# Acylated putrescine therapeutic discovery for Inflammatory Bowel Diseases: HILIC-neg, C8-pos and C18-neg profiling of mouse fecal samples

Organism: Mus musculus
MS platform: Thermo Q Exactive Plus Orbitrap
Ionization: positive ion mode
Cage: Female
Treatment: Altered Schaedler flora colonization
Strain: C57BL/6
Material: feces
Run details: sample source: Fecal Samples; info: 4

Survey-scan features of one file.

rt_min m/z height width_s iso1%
9.83 753.583 3.9e5 4 58
9.86 570.526 3.3e5 3 38
9.86 575.481 3.1e5 3 44
9.86 714.640 2.2e5 4 47
9.86 719.596 2.5e5 3 39
9.87 671.559 1.1e6 6 50
9.87 666.604 6.4e5 6 44
9.88 369.352 1.9e5 2 -
9.88 622.614 8.0e5 4 44
9.88 644.596 4.0e5 4 46
9.89 668.656 1.2e6 4 49
9.89 896.717 9.7e5 4 57
9.90 874.736 6.9e5 4 61
9.90 847.643 4.0e5 3 61
9.91 698.666 2.1e5 5 -
9.91 720.649 2.0e5 5 48
9.93 465.467 4.3e5 4 -
9.93 656.583 4.1e5 8 -
9.93 758.607 2.9e5 4 49
9.94 835.644 4.9e5 4 52
9.94 661.539 2.5e5 10 -
9.94 688.622 4.3e5 4 46
9.94 666.640 3.8e5 4 45
9.94 697.575 1.9e5 4 60
9.95 657.586 1.9e5 9 -
9.95 702.638 2.2e5 3 -
9.97 685.414 7.7e5 4 53
9.97 669.441 5.5e5 4 48
9.97 652.661 3.8e5 3 43
9.98 674.642 2.3e5 3 40
10.00 663.533 5.2e5 6 43
10.01 656.619 5.0e5 6 50
10.01 933.717 2.3e5 5 52
10.01 541.475 2.4e5 4 33
10.02 571.489 2.0e5 4 53
10.02 341.305 4.8e5 6 25
10.02 540.470 3.3e5 4 -
10.04 818.688 6.0e5 4 56
10.04 815.702 2.0e5 4 -
10.05 682.600 1.9e5 3 -
10.05 629.549 2.7e5 4 44
10.05 828.651 1.9e5 6 67
10.06 856.704 5.7e5 4 58
10.08 749.549 2.0e5 3 55
10.08 744.594 1.9e5 4 -
10.08 636.630 4.5e5 4 48
10.08 836.648 1.9e5 4 40
10.09 835.644 3.2e5 5 -
10.09 682.672 2.4e5 6 -
10.09 658.611 1.9e5 4 45
10.10 567.457 5.7e5 4 41
10.10 536.438 5.5e5 4 -
10.10 704.654 2.2e5 6 47
10.10 712.683 2.0e5 6 45
10.10 915.706 2.2e5 9 -
10.11 648.630 3.5e5 3 38
10.11 589.517 2.1e5 4 41
10.12 584.562 2.8e5 4 43
10.13 413.267 2.1e5 126 -
10.13 540.470 2.1e5 3 -
10.14 620.578 3.5e5 3 51
10.14 672.627 2.7e5 5 46
10.14 650.645 2.4e5 7 47
10.14 376.298 2.7e5 86 -
10.14 668.620 2.4e5 4 56
10.15 673.575 3.7e5 3 44
10.16 538.454 2.6e5 4 -
10.17 569.473 2.3e5 9 48
10.20 397.383 4.6e5 4 32
10.20 853.631 2.4e5 4 58
10.21 870.695 2.3e5 4 60
10.21 886.751 2.1e5 4 -
10.21 537.442 3.8e5 4 -
10.22 567.457 9.2e5 4 43
10.22 536.438 8.6e5 4 -
10.22 891.706 2.7e5 6 57
10.22 1063.956 1.9e5 21 92
10.23 1059.001 3.1e5 18 87
10.23 657.580 1.9e5 4 48
10.26 515.531 2.5e5 4 40
10.29 699.591 5.3e5 4 44
10.29 696.687 3.3e5 7 53
10.29 694.635 3.0e5 4 50
10.29 684.614 2.6e5 11 -
10.29 565.475 2.1e5 6 51
10.29 718.669 2.9e5 5 50
10.29 581.450 2.0e5 6 42
10.30 543.493 5.6e5 8 48
10.31 369.352 2.6e5 1 -
10.32 749.549 1.0e6 4 50
10.32 727.567 4.2e5 3 50
10.32 758.609 3.8e5 4 55
10.32 760.646 2.7e5 4 52
10.32 765.601 2.5e5 4 46
10.32 920.733 8.0e5 6 54
10.32 839.675 4.0e5 4 61
10.32 834.720 2.0e5 3 50
10.33 648.609 6.6e5 3 53
10.33 653.564 5.0e5 4 52
10.33 858.721 2.1e5 4 59
